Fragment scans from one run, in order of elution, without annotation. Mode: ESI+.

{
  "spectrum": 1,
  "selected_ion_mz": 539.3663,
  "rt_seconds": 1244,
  "data": [[537.3173, 22], [523.3499, 32], [520.3425, 26], [506.2929, 31], [505.3456, 52], [504.3205, 17], [503.2884, 38], [489.2749, 16], [488.2763, 42], [459.2767, 35], [415.2570, 48], [373.2655, 17], [371.2334, 65], [356.2692, 23], [355.2582, 100], [353.2178, 22], [327.2056, 50], [303.2148, 24], [283.1741, 30], [133.0811, 39], [119.0814, 18], [118.0790, 41]]
}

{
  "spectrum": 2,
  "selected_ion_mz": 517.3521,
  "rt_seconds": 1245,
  "data": [[515.3495, 27], [503.3099, 59], [476.3125, 24], [473.2677, 21], [460.2891, 27], [459.2730, 90], [432.2804, 24], [415.2576, 80], [413.2531, 25], [397.2252, 21], [388.2542, 24], [371.2486, 56], [353.2248, 30], [327.2015, 86], [283.1706, 100], [133.0849, 28], [129.0639, 21], [126.0417, 26], [108.0454, 50], [105.0648, 31], [96.0404, 20], [91.0504, 28]]
}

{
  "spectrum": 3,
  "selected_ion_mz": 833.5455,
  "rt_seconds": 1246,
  "data": [[446.2964, 4], [445.2654, 18], [444.2809, 68], [443.2767, 100], [429.2988, 4], [415.2680, 4], [414.2636, 4], [413.2601, 12], [408.3121, 6], [355.2516, 4]]
}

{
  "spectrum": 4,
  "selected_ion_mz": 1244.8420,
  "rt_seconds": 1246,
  "data": [[1244.8350, 5], [1229.8135, 4], [1228.8121, 8], [1227.8105, 12], [1226.8009, 3], [804.5403, 3], [803.5225, 4], [415.2565, 4], [414.2675, 4], [413.2628, 9], [408.3034, 4], [397.2492, 3], [373.2652, 5], [372.2604, 24], [371.2560, 100], [355.2585, 7], [354.2478, 10], [353.2460, 44], [335.2356, 12]]
}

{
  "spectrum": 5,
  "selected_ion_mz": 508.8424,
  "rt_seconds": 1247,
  "data": [[507.2554, 53], [506.1670, 35], [493.2567, 37], [493.1100, 27], [474.2825, 35], [473.2970, 30], [455.3087, 97], [439.2996, 28], [373.2767, 29], [371.2453, 100], [355.2467, 35], [353.2631, 44], [349.1880, 58], [337.1894, 29], [319.1946, 46], [313.1686, 30], [119.0777, 69], [118.0940, 39], [117.0833, 32], [116.1055, 40], [107.0457, 46], [91.0475, 29]]
}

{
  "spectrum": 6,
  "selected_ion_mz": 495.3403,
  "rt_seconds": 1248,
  "data": [[493.2942, 69], [459.2780, 60], [443.2980, 47], [442.3004, 39], [441.3095, 100], [426.2759, 27], [415.2495, 77], [413.2732, 31], [387.2629, 31], [373.2147, 34], [371.2361, 71], [369.2452, 99], [355.2701, 46], [353.2448, 63], [351.2209, 30], [327.2041, 79], [309.1865, 27], [283.1738, 72], [133.0797, 64], [117.0760, 33], [106.0761, 38], [103.0527, 27]]
}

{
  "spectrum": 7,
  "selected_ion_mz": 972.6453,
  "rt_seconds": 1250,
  "data": [[972.6325, 100], [956.6133, 36], [801.4227, 22], [586.3349, 42], [585.3605, 61], [585.2083, 30], [584.3724, 23], [582.3214, 29], [569.3278, 29], [567.3416, 33], [566.3326, 33], [565.3300, 26], [524.3057, 22], [499.3226, 28], [498.2985, 28], [484.2987, 27], [459.3203, 27], [432.1827, 31], [429.3494, 27], [355.2630, 43], [353.2321, 24], [337.2543, 43]]
}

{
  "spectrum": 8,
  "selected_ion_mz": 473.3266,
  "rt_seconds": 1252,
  "data": [[471.3200, 30], [459.2724, 20], [453.3326, 19], [415.2502, 47], [401.2761, 13], [371.2310, 56], [359.2038, 14], [348.2113, 16], [337.2642, 16], [327.2064, 28], [319.2049, 12], [300.1896, 13], [299.1740, 12], [298.3122, 12], [297.1826, 12], [293.2034, 18], [283.1744, 100], [279.1873, 12], [275.2376, 18], [133.0884, 37], [107.0798, 14], [103.0475, 15]]
}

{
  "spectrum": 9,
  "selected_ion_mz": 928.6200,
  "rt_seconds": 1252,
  "data": [[913.5869, 58], [576.1915, 42], [564.3279, 41], [557.2598, 40], [542.2858, 80], [541.2770, 70], [540.1885, 100], [531.1304, 55], [510.1817, 47], [491.2964, 41], [443.2055, 43], [442.3728, 52], [436.2437, 59], [409.1470, 39], [397.2925, 39], [373.2776, 41], [363.2201, 43], [354.2464, 39], [305.0900, 40], [285.2471, 48], [266.1718, 45], [262.2395, 40]]
}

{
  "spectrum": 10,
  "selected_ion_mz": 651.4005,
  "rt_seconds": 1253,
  "data": [[649.5647, 18], [649.3658, 42], [648.3922, 18], [637.2309, 17], [635.3201, 18], [633.6129, 16], [632.2466, 20], [631.3634, 17], [617.3555, 21], [597.3519, 16], [496.2702, 17], [458.2027, 16], [445.1881, 18], [406.2470, 17], [357.1814, 17], [355.2585, 34], [353.2549, 23], [325.2104, 18], [313.1833, 17], [266.0832, 16], [261.1237, 100], [144.0854, 26]]
}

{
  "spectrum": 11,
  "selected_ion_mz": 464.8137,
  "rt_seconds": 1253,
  "data": [[463.2364, 16], [445.2366, 9], [415.3284, 15], [415.1541, 9], [414.2972, 16], [413.3067, 30], [412.2993, 27], [411.2866, 100], [399.1979, 12], [396.2866, 16], [395.2953, 28], [393.2935, 31], [330.1739, 21], [295.2194, 21], [289.1745, 9], [285.1744, 11], [284.1661, 28], [277.1290, 9], [274.1735, 9], [129.0568, 9], [119.0801, 9], [95.0795, 12]]
}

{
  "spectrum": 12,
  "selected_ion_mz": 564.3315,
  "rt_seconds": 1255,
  "data": [[564.3295, 51], [562.4247, 9], [562.3196, 10], [547.3367, 10], [546.3145, 37], [530.3303, 18], [529.3086, 46], [528.3116, 100], [518.3372, 13], [412.2920, 8], [402.2173, 8], [372.2478, 8], [356.2644, 14], [355.2513, 23], [354.2448, 12], [353.2401, 16], [335.2364, 11], [317.1162, 9], [301.2179, 12], [118.0602, 10], [105.0602, 9], [95.0774, 8]]
}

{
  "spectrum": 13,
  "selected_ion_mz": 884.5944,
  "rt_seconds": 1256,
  "data": [[869.5505, 48], [719.4544, 47], [537.3801, 48], [518.3379, 33], [497.2904, 41], [496.3395, 69], [469.2804, 69], [466.3420, 54], [464.3335, 93], [443.2804, 100], [415.1828, 35], [414.2619, 39], [411.2981, 65], [408.2929, 52], [394.2286, 37], [386.2836, 31], [371.2504, 70], [344.2425, 38], [312.1070, 31], [309.1726, 35], [299.2539, 34], [292.1429, 37]]
}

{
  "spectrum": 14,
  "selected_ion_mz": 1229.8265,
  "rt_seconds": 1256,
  "data": [[1229.8314, 13], [841.5652, 5], [840.5521, 4], [839.5562, 8], [415.2630, 4], [373.2672, 15], [372.2579, 26], [371.2564, 100], [356.2666, 8], [355.2628, 36], [354.2463, 6], [353.2467, 23], [335.2345, 7]]
}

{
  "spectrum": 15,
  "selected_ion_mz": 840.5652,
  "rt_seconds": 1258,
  "data": [[840.5637, 100], [826.6115, 11], [824.5421, 51], [823.5300, 23], [667.3207, 11], [585.3703, 16], [541.3622, 13], [531.3146, 14], [452.1990, 22], [451.3656, 11], [450.1776, 14], [434.2310, 12], [430.4071, 28], [429.2416, 14], [415.1855, 19], [414.2449, 14], [413.2866, 11], [411.1868, 13], [366.2534, 12], [355.2584, 16], [309.2192, 11], [267.1725, 14]]
}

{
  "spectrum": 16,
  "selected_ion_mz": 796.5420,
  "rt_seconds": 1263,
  "data": [[796.5376, 100], [781.5148, 7], [780.5279, 14], [779.5189, 26], [674.4590, 8], [607.5620, 6], [586.4174, 8], [585.4085, 8], [542.3810, 6], [443.2724, 5], [441.2878, 9], [437.3410, 6], [436.3366, 7], [409.2963, 5], [408.3115, 24], [373.2826, 10], [372.2480, 5], [371.2459, 5], [356.2784, 6], [355.2700, 15], [354.2365, 6], [279.2122, 7]]
}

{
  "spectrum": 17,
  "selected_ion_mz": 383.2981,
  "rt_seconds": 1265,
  "data": [[383.2941, 100], [367.3074, 11], [367.1996, 3], [366.3008, 7], [365.2850, 21], [351.1638, 5], [349.2939, 5], [325.2440, 4], [321.2450, 3], [317.1658, 5], [315.2524, 4], [315.0733, 3], [301.1646, 3], [295.2165, 5], [293.2039, 3], [281.1646, 3], [265.2068, 4], [115.0482, 5], [109.1159, 4], [107.0745, 3], [105.0641, 10], [91.0510, 4]]
}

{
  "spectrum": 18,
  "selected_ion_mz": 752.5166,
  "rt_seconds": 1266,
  "data": [[752.5153, 100], [737.4918, 6], [736.4904, 13], [735.4966, 36], [673.4269, 6], [629.4084, 6], [585.3854, 8], [542.3905, 6], [541.3586, 7], [443.2886, 6], [442.2932, 9], [441.2893, 19], [430.4276, 11], [397.2342, 6], [371.2668, 9], [353.2039, 8], [345.1711, 5], [335.2112, 5], [330.1661, 15], [311.2016, 6], [309.1951, 6], [284.1624, 11]]
}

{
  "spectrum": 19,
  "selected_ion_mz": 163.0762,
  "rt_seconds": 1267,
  "data": [[109.1424, 3], [106.0890, 13], [105.0645, 100], [103.0662, 21], [102.0546, 8], [92.0526, 10], [91.0474, 29]]
}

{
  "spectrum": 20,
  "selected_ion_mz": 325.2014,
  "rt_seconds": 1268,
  "data": [[309.1648, 30], [307.1736, 25], [305.0868, 30], [298.1562, 23], [293.1231, 35], [292.1149, 17], [291.1926, 16], [290.1946, 16], [285.1502, 19], [277.2182, 23], [273.2137, 16], [264.1168, 18], [163.0695, 41], [162.1373, 17], [117.0587, 16], [114.0922, 18], [109.0964, 20], [107.0906, 22], [105.0578, 19], [95.0659, 25], [92.0568, 24], [91.0496, 100]]
}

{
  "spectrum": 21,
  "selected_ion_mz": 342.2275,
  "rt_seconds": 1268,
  "data": [[325.1962, 6], [296.2849, 4], [163.0759, 24], [92.0493, 12], [91.0480, 100]]
}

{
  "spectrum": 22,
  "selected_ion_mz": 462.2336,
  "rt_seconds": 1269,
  "data": [[462.2277, 29], [460.2575, 62], [445.1907, 44], [443.2279, 35], [428.2633, 46], [425.2849, 100], [407.2762, 52], [385.2548, 37], [381.3090, 34], [379.2873, 33], [367.2320, 35], [341.1591, 35], [337.2288, 33], [333.1499, 43], [327.1039, 35], [296.1265, 53], [290.2106, 30], [273.1892, 36], [265.1711, 31], [259.1075, 39], [117.0669, 32], [109.0648, 47]]
}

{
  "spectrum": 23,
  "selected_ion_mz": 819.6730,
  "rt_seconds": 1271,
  "data": [[804.4040, 31], [803.4382, 40], [786.4410, 20], [785.4432, 34], [767.4555, 26], [679.6782, 17], [549.4710, 19], [434.2290, 25], [431.4175, 21], [430.4184, 69], [415.1745, 35], [413.2427, 28], [412.4117, 26], [412.2462, 100], [398.1608, 17], [397.1567, 35], [394.4007, 18], [377.2173, 22], [376.2336, 36], [359.2213, 18], [353.2558, 25], [121.0939, 20]]
}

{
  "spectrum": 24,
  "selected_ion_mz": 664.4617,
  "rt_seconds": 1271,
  "data": [[664.4554, 100], [662.4586, 12], [648.4420, 28], [647.4363, 59], [541.3902, 27], [523.4666, 16], [453.3254, 44], [437.3216, 10], [409.3059, 18], [399.1781, 14], [373.2749, 14], [369.1774, 10], [366.2760, 11], [365.2900, 15], [356.2650, 29], [355.2579, 96], [353.2286, 10], [325.1384, 13], [321.2458, 11], [302.1494, 15], [299.2030, 17], [284.1697, 10]]
}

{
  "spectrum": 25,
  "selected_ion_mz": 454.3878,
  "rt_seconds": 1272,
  "data": [[452.3788, 14], [452.2699, 10], [421.2376, 8], [417.3020, 7], [401.3267, 20], [400.3285, 6], [399.3279, 23], [384.3361, 24], [383.3264, 81], [381.3102, 9], [376.2336, 8], [367.3126, 12], [366.3254, 13], [365.3219, 100], [357.2840, 9], [355.2736, 6], [325.2640, 7], [312.0761, 5], [307.0957, 9], [271.2315, 6], [105.0642, 8], [95.0833, 10]]
}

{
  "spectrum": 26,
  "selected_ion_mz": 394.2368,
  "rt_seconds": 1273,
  "data": [[394.2363, 85], [392.1937, 12], [378.2290, 14], [377.2340, 14], [376.2160, 100], [375.2429, 21], [374.1359, 19], [361.1175, 21], [339.2334, 14], [336.1949, 12], [331.2661, 21], [331.1347, 14], [327.1461, 14], [325.1841, 13], [301.1261, 23], [289.2242, 14], [280.1687, 15], [279.2102, 16], [269.1002, 12], [129.0644, 16], [117.0636, 14], [105.0619, 27]]
}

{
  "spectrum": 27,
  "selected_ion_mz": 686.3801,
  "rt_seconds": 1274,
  "data": [[670.3624, 8], [669.3593, 12], [496.2932, 7], [495.2911, 34], [494.2863, 100], [448.2995, 3], [356.2556, 3], [331.1698, 13], [330.1680, 50], [320.2241, 4], [319.2253, 23], [308.1299, 7], [285.1668, 5], [284.1628, 39]]
}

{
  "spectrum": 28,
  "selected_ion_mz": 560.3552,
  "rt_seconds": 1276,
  "data": [[374.2747, 7], [373.2715, 25], [357.2723, 4], [356.2680, 24], [355.2601, 100]]
}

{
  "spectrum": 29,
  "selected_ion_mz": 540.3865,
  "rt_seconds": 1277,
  "data": [[538.3359, 6], [524.3671, 6], [523.3593, 8], [505.3415, 7], [489.3448, 7], [488.3458, 40], [487.3358, 100], [470.3383, 5], [469.3223, 16], [433.2853, 6], [415.2849, 7], [397.2745, 9], [373.2712, 8], [371.2617, 16], [355.2645, 17], [354.2418, 11], [353.2464, 35], [336.2377, 7], [335.2349, 46], [317.2250, 7], [105.0611, 7], [91.0504, 7]]
}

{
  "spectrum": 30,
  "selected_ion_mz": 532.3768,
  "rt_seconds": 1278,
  "data": [[532.3741, 100], [530.3292, 4], [529.3635, 5], [514.3761, 5], [512.2657, 4], [486.2715, 4], [441.2022, 4], [399.1832, 4], [382.3116, 4], [381.3056, 4], [371.2515, 24], [358.2008, 4], [357.1292, 5], [355.2639, 4], [353.2424, 3], [342.1741, 4], [327.1914, 3], [318.1795, 4], [309.1788, 4], [305.1758, 3], [298.1692, 4], [271.1335, 6]]
}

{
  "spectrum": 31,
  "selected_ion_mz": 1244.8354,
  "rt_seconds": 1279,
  "data": [[1244.8364, 17], [415.2658, 4], [373.2634, 4], [372.2591, 29], [371.2581, 100], [354.2495, 6], [353.2466, 24], [335.2369, 7]]
}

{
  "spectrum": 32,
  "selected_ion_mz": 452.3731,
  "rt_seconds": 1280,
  "data": [[452.3690, 8], [400.3227, 10], [399.3236, 39], [383.3223, 4], [382.3182, 23], [381.3124, 100], [363.3014, 5], [271.2003, 4], [105.0631, 4]]
}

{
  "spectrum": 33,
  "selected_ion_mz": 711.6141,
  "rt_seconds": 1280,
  "data": [[639.5700, 6], [622.5521, 11], [621.5532, 22], [605.5386, 13], [604.5513, 42], [603.5497, 100], [586.5369, 9], [585.5354, 17], [521.4719, 7], [453.4018, 7], [451.4149, 7], [425.3826, 5], [411.3550, 7], [409.3648, 6], [355.3348, 6], [343.3050, 8], [315.2886, 8], [123.1115, 6], [121.0957, 9], [109.0960, 19], [107.0826, 12], [95.0800, 8]]
}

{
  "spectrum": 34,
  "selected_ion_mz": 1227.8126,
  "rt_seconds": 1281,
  "data": [[1227.8167, 11], [840.5487, 4], [839.5366, 6], [415.2667, 4], [373.2663, 6], [372.2604, 27], [371.2580, 100], [354.2464, 5], [353.2495, 20], [335.2346, 7]]
}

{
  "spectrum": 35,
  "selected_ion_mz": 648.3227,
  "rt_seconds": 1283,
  "data": [[648.3175, 100], [646.4374, 2], [646.3223, 2], [645.4178, 2], [645.1945, 2], [630.3802, 2], [603.2613, 2], [517.2384, 2], [497.3064, 1], [486.2565, 1], [461.2890, 1], [459.2612, 1], [431.1790, 1], [429.2607, 1], [355.2569, 1], [353.2605, 1], [345.1534, 3], [333.1662, 1], [329.1407, 1], [327.1422, 2], [317.1926, 1], [293.1868, 1]]
}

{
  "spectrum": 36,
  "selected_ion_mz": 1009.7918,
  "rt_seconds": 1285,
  "data": [[992.7834, 19], [973.7484, 16], [956.7474, 16], [955.7378, 19], [938.7559, 18], [937.7441, 20], [920.7511, 21], [919.7203, 14], [902.7424, 18], [901.7001, 24], [884.7230, 20], [883.7037, 34], [867.7225, 36], [866.7111, 92], [865.7001, 100], [605.4521, 14], [477.4364, 13], [197.0806, 24], [123.1115, 13], [109.0983, 17], [107.0774, 16], [95.0771, 14]]
}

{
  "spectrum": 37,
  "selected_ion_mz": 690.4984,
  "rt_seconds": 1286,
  "data": [[690.4936, 100], [688.3301, 6], [687.3702, 9], [674.4886, 16], [673.4689, 45], [671.3025, 5], [638.3940, 6], [637.3589, 7], [551.4982, 8], [547.3253, 6], [501.2671, 5], [485.3059, 5], [459.3013, 5], [454.2143, 5], [399.3121, 5], [375.2489, 5], [375.1633, 5], [371.2633, 8], [353.2404, 7], [317.2011, 25], [309.1968, 5], [133.1054, 5]]
}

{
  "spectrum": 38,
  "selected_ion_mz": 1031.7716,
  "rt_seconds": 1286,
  "data": [[1031.7748, 100], [641.2433, 2], [617.3740, 3], [616.3817, 7], [615.3748, 5], [613.3007, 5], [608.2926, 2], [598.3720, 2], [596.2831, 2], [566.2354, 3], [561.2955, 2], [519.2256, 3], [496.3429, 3], [487.2701, 3], [455.2417, 3], [442.3083, 2], [436.3522, 3], [431.4184, 5], [430.4184, 5], [413.4071, 2], [353.2441, 2], [260.1132, 2]]
}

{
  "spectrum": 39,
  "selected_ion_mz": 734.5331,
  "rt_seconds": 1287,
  "data": [[734.5255, 100], [732.5474, 38], [732.3589, 11], [718.5012, 15], [717.4866, 20], [716.5056, 18], [715.4793, 18], [541.3682, 11], [477.3166, 12], [441.2873, 38], [419.1661, 11], [408.2778, 12], [399.3574, 12], [371.2379, 34], [361.2412, 11], [355.2220, 12], [345.1650, 12], [317.2125, 68], [315.1914, 20], [311.2115, 11], [271.1891, 11], [117.0557, 13]]
}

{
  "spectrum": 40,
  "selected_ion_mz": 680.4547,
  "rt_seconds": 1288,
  "data": [[680.4514, 100], [664.4214, 10], [663.4213, 58], [647.4443, 7], [551.3010, 16], [536.1750, 7], [523.4700, 7], [492.2788, 11], [397.2387, 8], [396.2223, 9], [373.2782, 11], [371.2543, 8], [356.2536, 9], [355.2574, 14], [337.2447, 16], [331.1792, 9], [330.1620, 23], [321.2471, 17], [309.1985, 10], [293.1506, 9], [133.0868, 8], [107.0426, 9]]
}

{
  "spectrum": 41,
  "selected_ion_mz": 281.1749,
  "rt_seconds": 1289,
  "data": [[265.1087, 9], [265.0239, 21], [248.1116, 20], [246.8976, 11], [201.1580, 17], [149.0283, 18], [135.0349, 18], [133.0514, 18], [129.0596, 21], [128.0617, 13], [122.0242, 17], [119.0530, 34], [117.0653, 100], [116.0633, 24], [115.0506, 99], [113.0778, 20], [110.0956, 23], [107.0428, 26], [105.0648, 18], [103.0517, 27], [99.0444, 16], [91.0477, 57]]
}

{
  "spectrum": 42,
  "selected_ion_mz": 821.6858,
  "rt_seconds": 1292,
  "data": [[751.6398, 21], [734.6799, 18], [733.6533, 39], [715.6417, 25], [714.6136, 25], [698.6378, 60], [697.6265, 100], [680.5980, 34], [679.6213, 65], [634.5416, 18], [633.5553, 27], [617.5427, 19], [615.5812, 29], [547.4867, 18], [479.3380, 17], [410.3803, 20], [371.2998, 17], [369.2086, 19], [368.1698, 17], [109.1085, 20], [107.0924, 29], [95.0788, 33]]
}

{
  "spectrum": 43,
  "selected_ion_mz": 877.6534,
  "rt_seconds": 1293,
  "data": [[771.5792, 60], [658.3174, 48], [616.4075, 56], [609.2293, 65], [562.3515, 79], [527.1920, 53], [496.3778, 54], [471.2579, 54], [453.2745, 89], [429.2671, 61], [409.2353, 52], [402.1257, 58], [401.2688, 78], [371.2572, 100], [370.2086, 48], [364.2792, 61], [353.2462, 52], [346.2039, 48], [337.1707, 65], [264.2229, 49], [123.1217, 64], [118.0809, 48]]
}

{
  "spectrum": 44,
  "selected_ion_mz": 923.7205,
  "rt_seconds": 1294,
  "data": [[871.6963, 12], [853.6852, 16], [817.6586, 19], [800.6553, 18], [799.9534, 10], [799.6566, 100], [798.6497, 39], [610.2709, 27], [609.2674, 42], [593.4390, 10], [585.2707, 10], [455.3227, 10], [449.3362, 25], [448.3412, 41], [448.1949, 12], [402.2630, 10], [395.2909, 21], [391.3046, 11], [371.2514, 15], [316.3011, 10], [197.0791, 12], [109.0910, 13]]
}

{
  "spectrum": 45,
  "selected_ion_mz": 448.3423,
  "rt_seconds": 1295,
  "data": [[448.3385, 23], [446.1952, 5], [413.3010, 7], [397.3000, 8], [396.2932, 22], [395.2917, 100], [378.2971, 6], [377.2833, 35], [359.2785, 5], [298.2200, 7], [297.2201, 27], [107.0800, 4], [105.0636, 6]]
}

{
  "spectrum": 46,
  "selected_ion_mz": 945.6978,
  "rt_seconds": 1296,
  "data": [[885.6602, 23], [790.2560, 15], [648.1989, 15], [605.2602, 18], [522.3129, 18], [515.3484, 30], [510.1617, 36], [469.2815, 55], [468.2707, 15], [443.1678, 15], [432.1485, 15], [431.4254, 63], [430.4165, 100], [426.1884, 15], [415.3990, 17], [394.3819, 25], [362.2412, 15], [325.2560, 15], [318.1483, 15], [309.1347, 15], [307.1716, 15], [281.0805, 15]]
}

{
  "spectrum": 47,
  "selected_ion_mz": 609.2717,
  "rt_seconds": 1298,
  "data": [[609.2744, 100], [607.3197, 4], [606.3626, 3], [551.2512, 10], [550.2463, 22], [549.2385, 5], [535.2499, 3], [505.2521, 3], [492.2310, 5], [491.2375, 15], [478.2137, 9], [477.2261, 10], [476.2142, 3], [438.1854, 3], [436.1595, 4], [418.2143, 3], [372.2522, 4], [371.2797, 3], [318.2116, 8], [317.2042, 58], [277.2171, 9], [121.0623, 3]]
}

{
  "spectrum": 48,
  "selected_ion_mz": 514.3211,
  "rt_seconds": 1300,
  "data": [[514.3174, 5], [461.2683, 3], [374.2731, 4], [373.2732, 19], [357.2711, 3], [356.2658, 25], [355.2619, 100], [337.2458, 3], [119.0817, 3], [105.0670, 4]]
}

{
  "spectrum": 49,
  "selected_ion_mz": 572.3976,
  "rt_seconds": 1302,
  "data": [[570.2083, 38], [569.3284, 31], [555.3973, 74], [554.3102, 28], [553.2767, 24], [518.2898, 27], [508.2090, 40], [491.4583, 28], [463.2524, 25], [453.2938, 26], [429.2408, 42], [399.2202, 43], [383.2522, 66], [371.2357, 30], [369.2891, 27], [356.2599, 24], [353.2418, 100], [299.2477, 23], [297.1622, 23], [270.1595, 28], [257.1371, 23], [103.0352, 88]]
}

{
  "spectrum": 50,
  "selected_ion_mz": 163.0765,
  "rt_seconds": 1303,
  "data": [[106.0580, 7], [105.0711, 100], [104.0607, 5], [103.0486, 15], [101.9487, 8], [92.0485, 28], [91.9809, 3], [91.0491, 86]]
}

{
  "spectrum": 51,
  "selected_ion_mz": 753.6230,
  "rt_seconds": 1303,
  "data": [[751.3635, 7], [682.5723, 10], [681.5714, 9], [665.5398, 6], [664.5737, 19], [663.5666, 42], [647.5638, 18], [646.5615, 51], [645.5591, 100], [563.4854, 13], [521.4183, 7], [495.4125, 8], [453.3528, 7], [385.3102, 8], [372.2650, 9], [341.3108, 8], [327.3123, 9], [313.2888, 7], [110.1040, 13], [109.0965, 18], [107.0800, 16], [95.0789, 19]]
}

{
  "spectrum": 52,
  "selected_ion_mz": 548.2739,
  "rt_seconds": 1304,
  "data": [[545.2516, 20], [532.2249, 27], [531.2352, 57], [515.1923, 24], [504.2589, 20], [487.2202, 24], [445.1856, 31], [431.2023, 25], [413.2532, 47], [411.1620, 24], [375.1933, 23], [371.2531, 44], [359.1717, 59], [356.2625, 27], [355.2536, 49], [350.2139, 20], [345.1555, 100], [341.1581, 38], [339.2720, 22], [327.1383, 48], [319.2056, 26], [303.1113, 22]]
}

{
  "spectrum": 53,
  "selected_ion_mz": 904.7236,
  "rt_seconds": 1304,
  "data": [[870.7041, 37], [816.6700, 46], [815.6923, 51], [798.6917, 67], [797.6364, 34], [781.6514, 40], [780.6240, 100], [779.6425, 48], [657.2357, 30], [590.1931, 32], [478.2265, 31], [451.4197, 56], [450.3242, 37], [416.2585, 30], [413.2361, 52], [383.2985, 42], [355.2784, 30], [325.1117, 42], [287.2618, 30], [274.1755, 30], [270.1179, 29], [95.0659, 30]]
}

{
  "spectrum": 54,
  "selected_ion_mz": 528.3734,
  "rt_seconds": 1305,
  "data": [[526.3887, 38], [526.3192, 39], [525.3132, 37], [511.3443, 100], [510.2909, 34], [493.2727, 34], [492.4005, 34], [492.3322, 33], [490.3527, 28], [449.2005, 30], [410.1433, 44], [398.1470, 32], [386.2291, 43], [385.2002, 56], [371.2393, 29], [357.1725, 27], [355.2396, 41], [341.1635, 28], [339.2089, 69], [334.1471, 34], [317.2005, 40], [103.0334, 97]]
}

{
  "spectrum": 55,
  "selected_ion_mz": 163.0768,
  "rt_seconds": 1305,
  "data": [[106.0323, 8], [105.0657, 48], [103.0436, 8], [102.9670, 3], [92.0563, 29], [91.0464, 100]]
}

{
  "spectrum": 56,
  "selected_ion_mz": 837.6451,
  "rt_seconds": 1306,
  "data": [[786.6672, 12], [750.6368, 11], [748.5991, 15], [732.5894, 25], [731.5894, 49], [730.5829, 100], [729.5706, 53], [713.6314, 17], [669.3731, 10], [580.4243, 15], [575.4613, 11], [469.3114, 11], [435.2159, 11], [373.2318, 11], [371.2359, 11], [346.2191, 13], [341.3278, 19], [316.2988, 13], [273.2581, 17], [197.0891, 16], [124.1209, 11], [109.0964, 28]]
}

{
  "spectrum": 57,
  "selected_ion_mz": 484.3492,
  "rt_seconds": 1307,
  "data": [[482.2452, 30], [469.2751, 31], [468.3167, 62], [467.3127, 68], [466.2386, 25], [465.3049, 39], [450.3116, 30], [437.2479, 28], [421.2692, 28], [413.3615, 26], [379.3152, 23], [354.2560, 23], [341.1851, 100], [307.2275, 26], [297.1359, 25], [296.1600, 23], [295.1643, 36], [277.2250, 36], [276.1497, 26], [265.1848, 24], [133.0796, 45], [103.0308, 62]]
}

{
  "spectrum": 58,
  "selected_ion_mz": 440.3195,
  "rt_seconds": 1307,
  "data": [[438.2965, 18], [425.2374, 14], [424.2959, 30], [423.2809, 48], [407.2140, 26], [403.2477, 14], [395.3501, 18], [394.2350, 22], [389.2273, 36], [387.3250, 12], [386.2899, 32], [385.2679, 46], [377.2713, 13], [374.1731, 12], [371.2289, 24], [361.1168, 15], [302.1340, 21], [297.1612, 45], [293.1499, 15], [266.1752, 16], [265.1840, 23], [103.0425, 100]]
}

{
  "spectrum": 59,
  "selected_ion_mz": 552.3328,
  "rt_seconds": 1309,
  "data": [[550.3891, 4], [550.2905, 4], [534.3115, 4], [517.3113, 8], [516.3235, 12], [406.1222, 4], [385.2774, 4], [373.2643, 4], [357.3233, 4], [355.2604, 4], [351.2579, 4], [341.2580, 4], [333.2303, 8], [317.2132, 3], [316.2300, 17], [315.2313, 100], [297.2253, 9], [279.2078, 7], [157.0972, 4], [121.0953, 6], [117.0660, 7], [95.0792, 9]]
}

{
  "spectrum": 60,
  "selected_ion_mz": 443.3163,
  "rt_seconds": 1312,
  "data": [[443.3127, 50], [441.2726, 5], [427.3370, 6], [426.2209, 5], [389.2219, 10], [388.2571, 6], [372.2675, 12], [371.2588, 50], [354.2552, 25], [353.2484, 100], [351.1386, 7], [336.2438, 15], [335.2323, 38], [318.2040, 6], [317.2224, 5], [313.2007, 5], [311.1822, 9], [293.1910, 6], [277.2007, 5], [264.1035, 5], [251.1516, 6], [144.0861, 6]]
}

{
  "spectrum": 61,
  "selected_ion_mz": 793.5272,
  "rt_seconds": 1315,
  "data": [[481.3393, 8], [480.3383, 48], [479.3346, 99], [462.3246, 13], [461.3262, 26], [445.3226, 7], [444.3168, 43], [443.3152, 84], [389.2693, 9], [373.2634, 6], [372.2595, 41], [371.2565, 100], [354.2498, 22], [353.2475, 56], [336.2363, 9], [335.2364, 23], [317.2225, 5], [315.1954, 5], [311.2012, 4], [283.2037, 3]]
}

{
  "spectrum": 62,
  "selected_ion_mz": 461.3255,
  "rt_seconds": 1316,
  "data": [[459.2053, 11], [444.3175, 9], [443.2917, 29], [442.2631, 16], [441.2762, 65], [372.2670, 9], [371.2567, 47], [355.2524, 14], [354.2506, 31], [353.2431, 100], [336.2466, 12], [335.2315, 52], [331.2396, 12], [330.2272, 37], [329.2255, 93], [311.2143, 16], [301.2246, 9], [293.2091, 9], [283.2052, 21], [119.0778, 16], [107.0779, 24], [105.0700, 12]]
}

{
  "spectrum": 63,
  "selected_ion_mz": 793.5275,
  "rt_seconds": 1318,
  "data": [[481.3402, 6], [480.3396, 41], [479.3340, 88], [462.3292, 13], [461.3221, 25], [445.3200, 7], [444.3188, 37], [443.3150, 81], [389.2669, 9], [373.2603, 4], [372.2606, 36], [371.2573, 100], [354.2508, 20], [353.2464, 49], [336.2429, 8], [335.2368, 21], [317.2395, 3], [316.2453, 6], [315.1969, 4], [311.2060, 3], [301.2141, 4], [283.2015, 4]]
}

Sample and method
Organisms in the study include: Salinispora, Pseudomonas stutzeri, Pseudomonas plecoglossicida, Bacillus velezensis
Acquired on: micrOTOF-Q II
Preparation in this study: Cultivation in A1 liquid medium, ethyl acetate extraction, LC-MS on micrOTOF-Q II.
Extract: ethyl acetate
Medium: A1 liquid medium
Material: culture extract
Study: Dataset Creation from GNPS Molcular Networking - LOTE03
